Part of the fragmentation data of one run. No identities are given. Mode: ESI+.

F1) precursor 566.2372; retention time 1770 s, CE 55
140.8858: 74; 212.8765: 68; 216.1303: 65; 508.7669: 100

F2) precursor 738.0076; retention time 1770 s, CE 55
74.1089: 69; 532.6132: 83; 668.1361: 81; 717.4317: 100

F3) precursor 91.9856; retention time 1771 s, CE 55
61.7766: 100

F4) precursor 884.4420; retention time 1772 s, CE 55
315.1361: 86; 556.9963: 91; 604.9209: 96; 855.9565: 98
880.3351: 100

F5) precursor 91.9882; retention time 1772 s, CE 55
58.5368: 79; 60.9252: 85; 71.7941: 94; 87.6652: 100

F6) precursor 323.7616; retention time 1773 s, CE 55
50.8272: 71; 66.2557: 75; 72.7832: 91; 72.8126: 72
84.8684: 86; 138.5383: 82; 171.5164: 85; 317.6848: 100
320.2437: 98

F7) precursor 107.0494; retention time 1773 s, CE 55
51.4120: 83; 68.6228: 100; 89.0877: 90

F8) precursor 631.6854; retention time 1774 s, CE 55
150.9265: 80; 260.8375: 80; 291.9756: 78; 433.3798: 87
440.1359: 100; 489.3503: 95; 491.6523: 85

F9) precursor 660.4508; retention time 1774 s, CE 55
165.1667: 100; 280.2404: 75; 291.1721: 76; 347.9410: 87

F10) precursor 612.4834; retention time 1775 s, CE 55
51.9108: 60; 62.0768: 83; 107.1365: 82; 214.8881: 83
368.0782: 100

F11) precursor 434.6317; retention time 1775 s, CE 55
53.5889: 80; 57.8850: 73; 60.9865: 69; 66.6801: 81
100.3153: 73; 107.5522: 83; 109.4253: 73; 125.2506: 88
148.9902: 99; 214.2421: 100

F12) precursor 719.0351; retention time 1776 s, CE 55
62.5157: 91; 83.3400: 83; 115.4008: 88; 117.8011: 96
136.4265: 84; 142.6358: 94; 149.9744: 96; 155.7414: 93
192.4480: 84; 339.7410: 100

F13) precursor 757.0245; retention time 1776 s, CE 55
70.9171: 75; 196.9156: 91; 232.0889: 77; 243.7753: 82
248.8506: 88; 255.2501: 84; 363.6953: 95; 398.1857: 100

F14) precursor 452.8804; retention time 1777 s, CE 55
119.1289: 92; 172.1659: 83; 215.9219: 93; 393.3044: 100
424.1818: 100

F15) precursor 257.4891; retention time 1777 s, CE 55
63.9999: 84; 67.8978: 83; 119.0725: 87; 163.8728: 100

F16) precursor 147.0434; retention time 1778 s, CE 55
51.2836: 68; 56.7991: 71; 71.9932: 84; 80.1341: 84
86.3058: 78; 87.0720: 81; 94.1491: 69; 100.4481: 71
136.4579: 100; 140.5471: 87

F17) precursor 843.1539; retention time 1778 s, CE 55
144.9115: 93; 148.8415: 92; 174.8907: 85; 276.8274: 100
642.9935: 92

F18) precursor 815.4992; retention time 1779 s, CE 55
58.5847: 91; 88.6201: 100; 101.2301: 94; 121.7414: 86
131.5181: 90; 144.5648: 90; 147.0069: 94; 205.5532: 95
325.1967: 86; 539.7554: 95

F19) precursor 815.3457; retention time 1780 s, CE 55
65.0417: 91; 74.0982: 79; 88.8810: 100; 90.0298: 84
103.8816: 95; 114.9784: 87

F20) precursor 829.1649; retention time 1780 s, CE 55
64.3672: 86; 68.4881: 89; 74.7847: 98; 74.9594: 91
78.1237: 83; 100.2572: 93; 114.3433: 100; 208.9118: 91

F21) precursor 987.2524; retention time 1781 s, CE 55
79.9676: 83; 369.7245: 83; 402.3157: 100; 610.6579: 93
844.8977: 98

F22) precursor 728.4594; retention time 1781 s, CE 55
62.4315: 76; 70.0693: 86; 72.1401: 79; 178.4498: 89
398.6095: 100; 609.6307: 96

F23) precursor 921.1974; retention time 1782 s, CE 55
234.8099: 86; 377.3224: 87; 480.4155: 85; 553.2725: 96
626.8975: 87; 650.7380: 98; 746.6337: 87; 824.1167: 100

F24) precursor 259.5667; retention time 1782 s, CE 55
57.4517: 78; 59.4896: 78; 68.8718: 100; 71.4471: 97
112.7876: 95; 186.8327: 96

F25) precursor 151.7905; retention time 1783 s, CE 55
74.7584: 83; 85.5697: 94; 100.7216: 93; 124.0335: 100
140.1807: 89

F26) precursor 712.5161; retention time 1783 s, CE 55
57.0044: 64; 58.0509: 66; 59.9471: 69; 313.0925: 91
313.8774: 83; 341.0831: 100; 422.1110: 90; 532.8470: 74
602.5428: 76

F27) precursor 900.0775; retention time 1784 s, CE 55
70.0430: 77; 134.1371: 79; 151.0422: 82; 448.1225: 94
482.0175: 90; 865.5200: 100

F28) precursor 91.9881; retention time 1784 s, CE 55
55.7875: 100; 57.7956: 95; 58.6519: 91; 70.6395: 83
84.2700: 81

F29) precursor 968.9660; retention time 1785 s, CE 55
119.9648: 70; 135.1315: 82; 764.7823: 80; 774.0267: 100
779.0529: 78; 787.8496: 86; 948.7097: 81

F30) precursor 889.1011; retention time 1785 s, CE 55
157.9059: 76; 335.6590: 93; 408.9497: 88; 541.5516: 82
599.0466: 92; 632.4520: 100

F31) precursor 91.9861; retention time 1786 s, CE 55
53.9912: 70; 54.2433: 93; 54.3493: 77; 72.3919: 89
85.9427: 89; 86.8172: 100

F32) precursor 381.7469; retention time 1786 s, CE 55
69.0084: 80; 94.8802: 82; 115.1438: 89; 161.0700: 90
200.9769: 100

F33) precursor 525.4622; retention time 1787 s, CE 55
53.9958: 73; 240.0334: 87; 263.7984: 84; 310.6687: 100

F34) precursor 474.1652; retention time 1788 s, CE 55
57.2473: 78; 57.3487: 76; 63.9454: 78; 66.3505: 78
70.4592: 74; 79.3867: 90; 86.6334: 93; 153.5622: 100

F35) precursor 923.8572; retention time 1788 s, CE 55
94.6956: 88; 148.6245: 100; 163.3340: 84; 171.8629: 89
246.5011: 81; 415.8129: 92; 462.1914: 86

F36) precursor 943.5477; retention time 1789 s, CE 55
92.9561: 83; 116.9798: 92; 155.0167: 100; 241.0830: 93
428.0627: 95; 792.9582: 98; 897.6487: 95

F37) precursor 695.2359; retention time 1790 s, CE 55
50.7533: 80; 55.9491: 91; 57.5028: 84; 68.4452: 81
74.1804: 96; 75.3649: 98; 96.5615: 89; 130.3636: 95
333.8376: 100

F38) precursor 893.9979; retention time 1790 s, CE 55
80.0533: 75; 87.9593: 73; 253.8416: 77; 474.7737: 93
509.6159: 92; 578.1804: 86; 629.4478: 93; 849.8355: 100

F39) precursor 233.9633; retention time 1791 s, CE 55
52.1317: 87; 61.8190: 98; 84.8364: 100

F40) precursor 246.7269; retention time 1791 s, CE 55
51.2641: 72; 89.6855: 76; 100.1823: 100; 133.7668: 83
241.2850: 82

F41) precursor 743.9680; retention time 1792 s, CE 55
79.1739: 78; 79.8283: 87; 146.4427: 89; 155.8047: 89
159.0336: 80; 178.5083: 93; 226.4014: 91; 248.3164: 88
317.4674: 89; 733.6432: 100

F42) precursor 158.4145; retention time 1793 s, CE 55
54.4618: 81; 58.7102: 96; 65.3019: 79; 74.9620: 97
75.3776: 80; 86.1279: 86; 87.7034: 79; 96.7489: 100
105.0142: 90

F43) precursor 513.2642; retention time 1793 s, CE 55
59.1405: 82; 61.6828: 76; 115.3596: 82; 133.0147: 92
466.4516: 100; 483.6437: 86; 500.9892: 91

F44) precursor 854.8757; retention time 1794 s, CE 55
89.7870: 77; 90.0757: 100; 255.3983: 85; 472.0446: 92

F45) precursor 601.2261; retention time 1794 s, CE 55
91.9852: 83; 94.0772: 78; 362.3864: 89; 451.7127: 100
540.3796: 99

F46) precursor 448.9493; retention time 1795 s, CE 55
60.0151: 93; 99.0982: 82; 135.1476: 92; 186.0457: 86
217.1746: 86; 351.9794: 100

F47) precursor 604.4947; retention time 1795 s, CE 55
57.0627: 70; 63.9014: 76; 187.1510: 80; 322.6913: 86
519.8469: 100

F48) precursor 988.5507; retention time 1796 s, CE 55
364.6613: 75; 385.7068: 68; 455.2469: 100; 468.4575: 82
639.9549: 88

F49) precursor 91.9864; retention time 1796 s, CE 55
51.8696: 75; 56.5754: 97; 56.6563: 74; 77.8903: 91
86.4556: 100; 90.2182: 87

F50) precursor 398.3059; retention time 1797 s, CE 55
54.4700: 90; 54.5070: 75; 55.3816: 73; 55.9464: 77
62.0185: 76; 67.1872: 78; 71.2701: 82; 76.2301: 90
97.1001: 100; 149.5609: 96

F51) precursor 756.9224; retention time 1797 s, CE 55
101.8871: 76; 108.8780: 75; 145.8599: 90; 167.8247: 90
215.8772: 92; 486.2564: 88; 538.8340: 85; 634.4927: 100
723.1860: 82

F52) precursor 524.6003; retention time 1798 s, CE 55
61.1827: 70; 87.0100: 87; 87.1857: 100; 123.7110: 89
133.5851: 84; 328.7417: 81; 336.7904: 85; 471.6262: 92

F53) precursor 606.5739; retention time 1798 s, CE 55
61.6897: 82; 67.6650: 89; 69.9850: 84; 100.3337: 86
111.6385: 81; 205.3542: 100

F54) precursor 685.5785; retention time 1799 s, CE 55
54.0608: 67; 103.8676: 96; 209.2630: 99; 318.9697: 77
446.1657: 92; 463.0356: 100

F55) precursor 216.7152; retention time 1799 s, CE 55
63.1474: 92; 65.5045: 85; 99.4066: 100; 133.1377: 96
148.4379: 87

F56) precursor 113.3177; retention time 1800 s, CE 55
71.3301: 90; 74.7792: 86; 100.7609: 100

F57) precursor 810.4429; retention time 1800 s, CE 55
64.8915: 79; 70.9992: 78; 686.2444: 96; 760.5650: 100

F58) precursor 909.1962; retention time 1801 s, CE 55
65.9234: 91; 153.8058: 91; 339.7521: 86; 419.7253: 93
457.1155: 88; 470.9293: 86; 544.9589: 97; 630.1050: 93
723.1132: 89; 778.5001: 100

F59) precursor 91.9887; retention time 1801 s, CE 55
50.3951: 92; 61.6543: 97; 66.4864: 100; 74.6672: 78

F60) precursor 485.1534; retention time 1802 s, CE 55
50.8316: 93; 66.5874: 83; 72.1651: 95; 87.5088: 97
99.5542: 100

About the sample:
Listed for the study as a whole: Human (Intestinal bacteria), Mouse (Intestinal bacteria), Bacteroides (B.fragilis and B.thetaiotaomicron)
MS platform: Thermo Q-Exactive HF
Run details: time: 24 h; treatment: 13C-labelled inulin tracer; method: Fmoc-derivatization-LC-HRMS; material: microbial cells; sample source: mouse feces
Dataset: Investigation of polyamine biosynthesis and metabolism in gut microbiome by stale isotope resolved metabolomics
